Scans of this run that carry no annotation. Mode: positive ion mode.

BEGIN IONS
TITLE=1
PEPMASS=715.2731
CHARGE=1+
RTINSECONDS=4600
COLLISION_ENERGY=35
699.5774 16
698.4877 100
697.5291 31
641.7767 20
613.4557 20
587.4852 39
569.3668 20
409.3318 22
399.3103 31
391.2730 14
END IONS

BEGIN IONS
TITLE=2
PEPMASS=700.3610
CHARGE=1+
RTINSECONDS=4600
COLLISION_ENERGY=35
682.4612 38
681.5026 11
625.4941 14
607.5018 15
571.4315 53
570.4893 20
553.4351 100
552.8168 10
535.3697 6
375.3718 19
END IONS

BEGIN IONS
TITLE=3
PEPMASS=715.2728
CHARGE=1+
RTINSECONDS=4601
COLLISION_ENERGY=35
698.6075 19
697.6349 100
696.5179 53
685.3185 22
669.2917 16
655.4534 23
635.7015 16
586.6898 27
543.7041 28
472.5523 22
END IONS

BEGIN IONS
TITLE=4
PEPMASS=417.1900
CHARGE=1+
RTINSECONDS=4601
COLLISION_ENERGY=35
399.3806 68
389.2119 56
333.2571 100
329.2065 48
245.2399 67
241.1484 80
227.2550 43
213.1706 47
203.1815 63
169.0328 49
END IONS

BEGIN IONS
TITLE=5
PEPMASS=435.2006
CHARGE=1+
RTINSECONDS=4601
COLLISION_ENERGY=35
417.3222 100
416.6711 26
403.4334 25
389.4339 10
375.2823 8
347.3296 13
339.2888 8
309.2046 35
259.3194 7
205.0597 13
END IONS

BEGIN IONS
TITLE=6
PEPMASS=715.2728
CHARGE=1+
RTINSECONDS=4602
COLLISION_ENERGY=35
699.2151 28
698.3527 85
697.4691 100
683.8016 29
641.5103 27
587.2734 52
569.3500 75
547.5400 26
473.4960 23
399.1611 25
END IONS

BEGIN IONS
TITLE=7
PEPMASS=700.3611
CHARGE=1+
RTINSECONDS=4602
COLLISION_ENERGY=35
682.4171 34
681.5277 15
625.5022 15
607.4423 15
571.4890 53
570.3984 22
553.3829 100
536.4856 4
409.2678 6
375.4086 15
END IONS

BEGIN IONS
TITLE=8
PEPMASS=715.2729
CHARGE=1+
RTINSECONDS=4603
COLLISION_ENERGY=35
698.3548 15
697.4974 100
696.4149 43
678.6856 25
674.4686 19
657.3808 20
633.4001 22
585.2336 29
555.5966 18
474.3838 18
END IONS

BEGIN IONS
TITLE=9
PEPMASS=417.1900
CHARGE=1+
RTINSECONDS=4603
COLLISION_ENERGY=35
399.2959 84
389.2851 44
357.2190 44
333.1573 100
329.2159 42
319.1872 43
245.1274 50
241.1837 51
227.1536 43
203.0869 47
END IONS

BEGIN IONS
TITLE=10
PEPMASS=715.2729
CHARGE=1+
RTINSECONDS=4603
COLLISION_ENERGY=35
698.5472 93
697.6241 100
681.2659 32
671.7014 30
654.6772 28
588.2952 28
569.4968 95
531.5488 32
409.3050 51
399.4125 35
END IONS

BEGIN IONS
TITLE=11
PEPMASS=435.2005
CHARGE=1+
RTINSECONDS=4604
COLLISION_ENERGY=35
417.3588 100
407.1455 8
403.3420 39
399.3316 11
389.2997 13
339.3078 10
309.1506 31
293.3500 9
245.2440 9
205.2113 11
END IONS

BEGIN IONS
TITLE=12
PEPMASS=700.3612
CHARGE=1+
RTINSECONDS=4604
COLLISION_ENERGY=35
683.3421 8
682.5394 34
681.8916 22
625.4542 16
607.4965 14
571.4828 65
570.5662 22
553.3901 100
536.4650 7
375.3264 15
END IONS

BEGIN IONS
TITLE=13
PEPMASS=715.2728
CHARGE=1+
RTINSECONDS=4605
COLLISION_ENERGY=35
697.5140 25
696.5287 100
682.2869 23
657.5052 22
632.1474 24
613.6556 47
585.4905 27
575.0855 28
497.5996 24
454.9522 21
END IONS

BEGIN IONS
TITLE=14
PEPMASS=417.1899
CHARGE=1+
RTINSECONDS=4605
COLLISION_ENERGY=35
399.2937 100
389.3823 48
357.3368 53
333.1611 98
329.2639 62
245.2400 65
241.2388 59
227.1415 47
213.1390 49
203.1351 54
END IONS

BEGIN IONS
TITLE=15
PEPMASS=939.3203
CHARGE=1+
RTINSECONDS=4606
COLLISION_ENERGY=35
920.8168 100
915.0336 25
902.7103 24
892.5997 40
874.3168 18
872.9978 25
809.7540 19
799.3212 24
791.6147 41
741.3635 19
END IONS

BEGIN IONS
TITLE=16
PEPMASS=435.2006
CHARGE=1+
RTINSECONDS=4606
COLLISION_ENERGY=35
418.4540 9
417.3080 100
403.3305 64
399.2148 13
389.3593 13
339.2445 12
309.2194 28
293.2144 8
254.2246 10
205.1459 11
END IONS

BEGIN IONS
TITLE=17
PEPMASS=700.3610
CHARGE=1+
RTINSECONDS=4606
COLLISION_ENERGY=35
683.4586 8
682.4392 38
681.7367 18
625.4779 11
607.3152 8
571.4671 56
570.3613 22
553.3718 100
409.3478 10
375.2961 17
END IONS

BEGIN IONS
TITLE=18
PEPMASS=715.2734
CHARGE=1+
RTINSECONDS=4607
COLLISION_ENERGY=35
707.2525 23
697.5728 100
696.6208 87
681.4179 23
669.4251 34
640.9285 24
612.6675 28
585.4786 26
569.6022 30
484.4056 22
END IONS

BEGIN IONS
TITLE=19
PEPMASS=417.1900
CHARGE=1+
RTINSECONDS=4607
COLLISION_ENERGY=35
399.3742 100
389.2754 54
357.0765 46
333.2172 87
329.3215 48
245.2257 73
241.0949 65
227.2204 50
223.2020 46
213.2074 46
END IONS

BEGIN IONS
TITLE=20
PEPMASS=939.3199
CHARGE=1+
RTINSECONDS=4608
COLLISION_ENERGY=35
921.2869 33
920.2252 72
893.9349 31
856.0771 29
818.9066 46
809.5624 100
791.6462 41
697.2725 28
644.3040 25
397.2316 26
END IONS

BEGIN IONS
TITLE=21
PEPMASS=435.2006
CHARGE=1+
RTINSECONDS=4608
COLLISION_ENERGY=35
418.3658 11
417.3026 100
403.3913 71
399.3786 12
389.1984 16
375.3722 12
347.3430 8
339.1053 11
309.1475 12
205.2175 9
END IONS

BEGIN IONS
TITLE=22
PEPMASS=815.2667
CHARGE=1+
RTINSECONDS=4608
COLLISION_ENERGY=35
806.0754 18
796.4413 100
777.6658 20
769.2031 40
682.4323 21
673.1777 19
575.1743 23
553.4429 18
552.5362 22
546.3402 32
END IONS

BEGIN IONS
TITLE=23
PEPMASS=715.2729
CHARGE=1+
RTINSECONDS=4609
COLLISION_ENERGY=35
697.7444 29
696.6027 100
683.5054 17
679.3882 37
669.3134 20
655.6876 19
615.0702 17
585.2738 18
484.3915 25
378.3965 17
END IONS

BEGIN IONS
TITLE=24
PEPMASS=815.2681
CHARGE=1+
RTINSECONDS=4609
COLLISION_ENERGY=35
797.4930 80
796.4890 100
771.6529 22
768.1810 27
755.5052 16
682.7218 25
676.5504 15
659.3401 19
615.2964 14
575.2623 20
END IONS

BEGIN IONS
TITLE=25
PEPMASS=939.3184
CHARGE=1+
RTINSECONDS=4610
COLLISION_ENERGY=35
937.4623 39
921.3474 63
920.5287 100
911.2087 43
874.6283 36
810.5414 34
809.2953 54
791.4868 43
662.2733 35
549.8292 34
END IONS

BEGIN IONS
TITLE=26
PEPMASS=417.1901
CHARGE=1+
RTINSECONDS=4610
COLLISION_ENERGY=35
399.3055 100
398.4203 34
389.3428 45
357.2034 40
333.1524 66
329.3277 31
319.1362 34
245.2263 32
241.1676 37
203.2032 34
END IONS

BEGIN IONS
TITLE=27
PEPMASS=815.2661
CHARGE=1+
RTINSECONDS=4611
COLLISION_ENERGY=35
797.8548 39
796.4284 100
779.0353 43
755.4501 25
752.8177 27
737.5302 26
694.7092 43
676.8367 23
575.3339 62
478.4484 23
END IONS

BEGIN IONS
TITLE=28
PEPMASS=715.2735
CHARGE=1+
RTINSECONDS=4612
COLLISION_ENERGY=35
706.1935 17
697.4095 100
696.5634 69
664.8395 23
585.3627 32
568.6896 31
484.4349 71
483.5134 32
480.7314 16
388.7374 15
END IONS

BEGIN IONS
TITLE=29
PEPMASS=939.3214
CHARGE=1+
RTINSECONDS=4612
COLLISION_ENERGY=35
921.6757 34
920.6673 100
906.7744 32
892.3998 46
845.8438 44
834.4548 47
813.5624 31
791.6207 45
775.6552 39
631.9036 46
END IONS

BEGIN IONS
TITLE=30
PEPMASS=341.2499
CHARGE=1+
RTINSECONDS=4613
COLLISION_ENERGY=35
323.2574 100
247.2325 5
END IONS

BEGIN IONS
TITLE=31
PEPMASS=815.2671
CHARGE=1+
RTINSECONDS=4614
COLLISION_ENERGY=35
797.4344 25
796.5640 100
783.9822 33
771.4676 35
768.9727 37
755.5447 25
677.0327 25
665.0235 21
635.3832 25
575.1832 44
END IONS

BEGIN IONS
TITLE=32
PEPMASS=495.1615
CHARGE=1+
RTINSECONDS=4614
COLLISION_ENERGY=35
451.4092 8
395.1476 100
373.2098 6
205.0465 14
187.1089 12
185.1010 10
165.0069 5
161.1128 5
END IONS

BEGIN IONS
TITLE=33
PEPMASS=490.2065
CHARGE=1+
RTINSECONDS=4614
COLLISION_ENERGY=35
483.0633 16
481.1024 20
473.3540 29
472.4145 81
471.4307 100
467.9174 17
453.2552 21
445.5172 39
373.2428 67
183.0791 17
END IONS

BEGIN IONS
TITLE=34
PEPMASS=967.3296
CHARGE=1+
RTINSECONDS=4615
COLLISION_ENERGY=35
950.6450 22
949.6962 70
948.8470 100
943.8303 20
923.6055 22
879.8736 46
679.3181 19
660.8603 31
659.1425 27
586.5851 24
END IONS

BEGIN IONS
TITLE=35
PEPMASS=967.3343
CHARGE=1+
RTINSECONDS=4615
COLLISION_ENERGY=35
949.5331 100
948.7689 81
930.2878 53
906.4045 25
874.2688 32
866.1096 28
811.6098 24
737.4366 31
660.4423 21
560.3948 25
END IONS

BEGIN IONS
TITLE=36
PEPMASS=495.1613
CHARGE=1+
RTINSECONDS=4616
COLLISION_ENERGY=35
451.2118 10
395.1690 100
373.0645 6
205.0547 16
187.1375 11
184.9981 12
164.9668 4
161.0363 6
END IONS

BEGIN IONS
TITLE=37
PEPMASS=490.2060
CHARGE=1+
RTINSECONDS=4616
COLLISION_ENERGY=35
480.7664 23
475.1405 30
472.3945 78
471.3152 100
446.4843 26
391.3129 18
373.1930 99
359.9761 22
187.0113 18
182.9456 24
END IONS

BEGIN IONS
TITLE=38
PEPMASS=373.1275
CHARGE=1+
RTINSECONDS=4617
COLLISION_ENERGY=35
356.2755 41
355.2780 41
354.3997 28
341.3167 28
324.3484 24
205.0360 100
187.1183 67
183.9944 38
182.9358 29
164.9532 30
END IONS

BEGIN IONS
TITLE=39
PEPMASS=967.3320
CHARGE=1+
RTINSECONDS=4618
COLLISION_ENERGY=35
948.4390 81
934.3615 72
930.2546 60
925.6357 67
905.7039 80
839.5789 60
838.5389 71
805.0260 73
725.4409 92
626.7778 100
END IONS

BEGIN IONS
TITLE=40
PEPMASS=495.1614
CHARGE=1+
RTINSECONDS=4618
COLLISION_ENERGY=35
451.2795 10
395.1669 100
373.0743 6
205.0762 14
187.0444 12
185.0389 12
164.9456 4
END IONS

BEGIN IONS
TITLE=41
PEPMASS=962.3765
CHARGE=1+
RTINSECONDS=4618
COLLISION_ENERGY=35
931.3937 64
917.2171 61
900.5101 100
843.6242 97
837.6705 68
832.5660 99
831.3599 73
705.2991 62
703.5137 99
586.7049 58
END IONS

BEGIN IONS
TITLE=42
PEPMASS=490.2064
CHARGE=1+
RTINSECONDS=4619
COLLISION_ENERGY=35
480.9743 12
472.5561 26
471.4207 25
444.3913 13
431.3640 8
429.3411 8
373.1516 100
372.4410 14
205.0342 9
182.9958 8
END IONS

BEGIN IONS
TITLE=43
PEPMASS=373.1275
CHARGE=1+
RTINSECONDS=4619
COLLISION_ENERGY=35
356.3656 42
355.2622 39
354.2902 23
341.2447 24
205.1263 100
187.0180 79
184.1338 28
182.9259 26
165.1177 37
161.1107 29
END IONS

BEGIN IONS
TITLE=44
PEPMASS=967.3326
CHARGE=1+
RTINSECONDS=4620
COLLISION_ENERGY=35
949.9037 27
948.5485 100
899.5703 34
892.5073 53
890.7900 28
837.4073 33
828.3110 34
819.4497 71
702.4252 28
614.9230 30
END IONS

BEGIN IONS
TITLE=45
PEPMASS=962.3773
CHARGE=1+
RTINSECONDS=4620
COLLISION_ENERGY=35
944.7087 77
943.8668 46
895.4172 41
842.3376 100
841.4162 76
806.3743 51
798.9008 62
725.9376 42
530.0255 51
445.9727 56
END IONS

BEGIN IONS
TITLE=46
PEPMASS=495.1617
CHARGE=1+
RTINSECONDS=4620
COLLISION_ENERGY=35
451.3375 9
395.1673 100
373.0100 6
205.0647 15
187.1060 13
185.0229 11
END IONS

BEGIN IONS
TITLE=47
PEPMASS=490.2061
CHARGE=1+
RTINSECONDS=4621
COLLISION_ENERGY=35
473.1472 15
472.4937 49
471.3407 29
429.0502 11
427.2264 9
373.1858 100
372.4114 19
367.6966 10
183.0470 18
165.0927 20
END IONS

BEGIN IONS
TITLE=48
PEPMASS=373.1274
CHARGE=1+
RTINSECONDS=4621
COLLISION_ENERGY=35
356.3353 34
355.3364 25
354.4181 15
327.0986 15
205.1144 100
187.0441 69
184.1064 21
182.9726 38
165.0735 44
161.0026 20
END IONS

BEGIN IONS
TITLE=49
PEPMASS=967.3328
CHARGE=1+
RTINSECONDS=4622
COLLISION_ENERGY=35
950.4476 44
949.6646 100
921.2908 34
920.6526 65
903.8716 30
866.6478 32
779.1804 56
763.5173 31
495.3969 28
475.6743 33
END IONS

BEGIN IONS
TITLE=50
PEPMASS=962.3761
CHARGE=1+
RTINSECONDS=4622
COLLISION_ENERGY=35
944.9797 60
943.7126 43
926.6213 42
917.6383 36
861.4227 42
842.4265 34
841.3621 100
832.4448 37
659.4330 35
600.5507 30
END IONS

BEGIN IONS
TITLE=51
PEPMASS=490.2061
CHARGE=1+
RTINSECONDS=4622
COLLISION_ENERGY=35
480.7135 8
473.3228 8
472.3183 44
471.4796 42
460.1850 7
372.9826 100
345.1446 9
327.2189 6
205.1010 19
183.0078 10
END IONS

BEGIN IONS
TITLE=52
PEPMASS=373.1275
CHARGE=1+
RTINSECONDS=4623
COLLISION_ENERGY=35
356.2809 36
355.3416 19
341.2778 16
327.1606 16
205.0570 100
187.1210 63
184.0528 26
183.0053 27
165.0797 35
161.1053 16
END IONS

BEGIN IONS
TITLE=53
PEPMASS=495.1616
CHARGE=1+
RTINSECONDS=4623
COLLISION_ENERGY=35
451.3005 9
395.1928 100
373.1620 4
205.0455 13
187.1050 12
185.0072 11
165.0928 4
161.1242 4
END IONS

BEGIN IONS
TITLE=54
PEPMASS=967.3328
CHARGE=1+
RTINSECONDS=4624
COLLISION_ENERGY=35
949.5023 76
948.3918 47
931.4023 22
921.4212 33
891.8389 100
837.4311 30
829.4947 28
819.4297 27
659.6333 24
495.2443 25
END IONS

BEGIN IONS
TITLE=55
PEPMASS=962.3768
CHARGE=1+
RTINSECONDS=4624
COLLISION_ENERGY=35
943.5178 100
930.3451 30
842.3818 46
841.5200 63
750.3451 30
654.7432 28
647.7028 23
646.6133 61
469.7263 26
373.8519 37
END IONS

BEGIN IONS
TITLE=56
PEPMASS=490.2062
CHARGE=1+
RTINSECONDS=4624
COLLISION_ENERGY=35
473.3172 8
472.4603 37
471.5537 42
445.2609 8
404.2944 8
373.0789 100
372.3939 25
205.2141 10
182.9637 25
165.1025 9
END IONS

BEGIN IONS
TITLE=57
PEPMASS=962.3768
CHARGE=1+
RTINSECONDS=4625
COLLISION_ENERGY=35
947.9573 60
945.4209 55
919.9752 62
918.3471 92
881.1337 45
847.1484 46
842.4937 100
833.6375 77
810.3787 82
809.3085 48
END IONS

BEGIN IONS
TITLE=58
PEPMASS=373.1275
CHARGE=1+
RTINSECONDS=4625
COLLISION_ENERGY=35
356.2326 11
355.2701 30
205.0935 100
187.0804 70
184.0746 9
183.0088 38
165.0792 46
161.0564 15
151.0426 10
133.0694 15
END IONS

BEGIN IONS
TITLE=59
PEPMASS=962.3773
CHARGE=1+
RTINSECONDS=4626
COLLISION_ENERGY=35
918.6485 48
915.9471 71
851.3619 49
843.4775 55
841.3746 100
814.5168 56
750.2851 47
702.4474 41
660.7798 44
556.3835 52
END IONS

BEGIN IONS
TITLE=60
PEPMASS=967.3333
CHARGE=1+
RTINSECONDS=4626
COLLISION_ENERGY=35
948.5376 75
931.3950 100
923.6086 41
922.7798 72
921.1865 50
844.4835 81
833.5842 40
819.6082 46
796.2175 60
658.8804 48
END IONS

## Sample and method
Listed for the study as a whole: Petroselinum crispum, blank sample
MS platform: LTQ-FT (Thermo Fisher Scientific)
Sample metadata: organism: Petroselinum crispum; cultivar: Paramount; tissue: root
Project: LC-MS analysis of parsley
